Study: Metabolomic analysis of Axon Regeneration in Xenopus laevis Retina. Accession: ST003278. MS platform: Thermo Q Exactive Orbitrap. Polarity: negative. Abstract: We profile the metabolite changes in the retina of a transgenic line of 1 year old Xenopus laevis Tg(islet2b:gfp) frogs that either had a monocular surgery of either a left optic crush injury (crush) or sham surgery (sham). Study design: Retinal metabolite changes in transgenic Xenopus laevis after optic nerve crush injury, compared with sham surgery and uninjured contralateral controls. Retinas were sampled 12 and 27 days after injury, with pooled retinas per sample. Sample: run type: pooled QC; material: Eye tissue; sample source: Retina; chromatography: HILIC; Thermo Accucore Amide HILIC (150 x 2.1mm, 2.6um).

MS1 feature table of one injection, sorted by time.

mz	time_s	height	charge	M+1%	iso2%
186.8969	106	9.6e4	-	-	-
180.9724	106	7.5e4	-	-	-
173.0842	106	6.4e4	-	-	-
328.1279	106	6.1e4	-	-	-
180.8989	106	6.1e4	-	-	-
190.9998	106	5.7e4	-	-	-
215.8799	106	5.7e4	-	-	-
207.9181	106	5.5e4	-	-	-
213.8826	106	5.3e4	-	-	-
142.8956	106	5.2e4	-	-	-
159.8778	106	4.7e4	-	-	-
197.8892	106	4.6e4	-	-	-
248.9603	106	4.6e4	-	-	-
144.9908	106	4.4e4	-	-	-
300.0966	106	4.2e4	1	18	-
141.8670	106	4.1e4	-	-	-
161.8748	106	3.7e4	-	-	-
174.0939	106	3.5e4	-	-	-
391.1889	106	3.5e4	-	-	-
372.1300	106	3.5e4	1	20	-
307.9607	106	3.4e4	-	-	-
119.9458	106	3.4e4	-	-	-
138.0045	106	3.3e4	-	-	-
314.1123	106	3.3e4	-	-	-
168.8862	106	3.3e4	-	-	-
105.9592	106	3.1e4	-	-	-
188.8940	106	2.9e4	-	-	-
143.8641	106	2.7e4	-	-	-
179.9020	106	2.5e4	-	-	-
135.0747	106	2.2e4	-	-	-
122.8929	106	2.2e4	-	-	-
210.8668	106	2.2e4	-	-	-
206.9212	106	2.1e4	-	-	-
246.1246	106	2.1e4	-	-	-
345.1833	106	1.9e4	-	-	-
257.7679	106	1.9e4	-	-	-
197.9626	106	1.9e4	-	-	-
215.8766	106	1.9e4	-	-	-
187.1063	106	1.8e4	-	-	-
195.9053	106	1.8e4	-	-	-
199.8862	106	1.7e4	-	-	-
258.9159	106	1.7e4	-	-	-
210.8835	106	1.6e4	-	-	-
111.0188	106	1.6e4	-	-	-
264.1353	106	1.5e4	-	-	-
378.1501	106	1.5e4	-	-	-
188.9324	106	1.4e4	-	-	-
129.0546	106	1.3e4	-	-	-
309.9583	106	1.2e4	-	-	-
126.8798	106	1.2e4	-	-	-
108.9344	106	1.1e4	-	-	-
231.0707	106	1.1e4	-	-	-
161.8490	106	9.6e3	-	-	-
217.8651	106	9.5e3	-	-	-
156.8722	106	7.7e3	-	-	-
267.8131	106	6.5e3	-	-	-
233.8271	106	6.0e3	-	-	-
214.8323	106	5.8e3	-	-	-
172.0910	107	3.8e4	-	-	-
148.9055	107	1.0e4	-	-	-
121.9429	107	9.5e3	-	-	-
182.8737	107	7.9e3	-	-	-
163.9279	107	7.8e3	-	-	-
193.9006	107	6.7e3	-	-	-
362.1012	107	6.6e3	-	-	-
518.0741	107	6.2e3	-	-	-
126.9039	107	5.8e3	-	-	-
107.9926	110	1.1e5	-	-	-
316.9480	110	2.6e4	-	-	-
384.9355	110	1.2e4	-	-	-
175.9679	110	1.2e4	-	-	-
187.0047	110	9.0e3	-	-	-
209.9185	110	7.4e3	-	-	-
153.8990	110	6.9e3	-	-	-
228.7984	110	6.4e3	-	-	-
326.1877	110	5.8e3	-	-	-
179.8830	110	4.8e3	-	-	-
196.8107	112	5.2e4	-	-	-
144.9907	112	5.2e4	-	-	-
305.9632	112	3.9e4	-	-	-
312.7312	112	3.8e4	-	-	-
229.7906	112	1.9e4	-	-	-
132.8635	112	1.7e4	-	-	-
167.8358	112	1.1e4	-	-	-
181.8991	112	1.0e4	-	-	-
219.0901	112	8.6e3	-	-	-
89.0231	112	6.3e3	-	-	-
286.7408	112	5.6e3	-	-	-
246.8048	113	1.1e5	-	-	-
68.9944	113	8.2e4	-	-	-
132.8693	113	2.0e4	-	-	-
118.0134	113	1.6e4	-	-	-
172.0925	113	1.6e4	-	-	-
158.8698	113	1.1e4	-	-	-
169.8326	113	9.3e3	-	-	-
161.8643	113	8.8e3	-	-	-
156.8726	113	6.9e3	-	-	-
160.9752	113	6.3e3	-	-	-
277.8211	113	5.6e3	-	-	-
193.9007	114	6.7e3	-	-	-
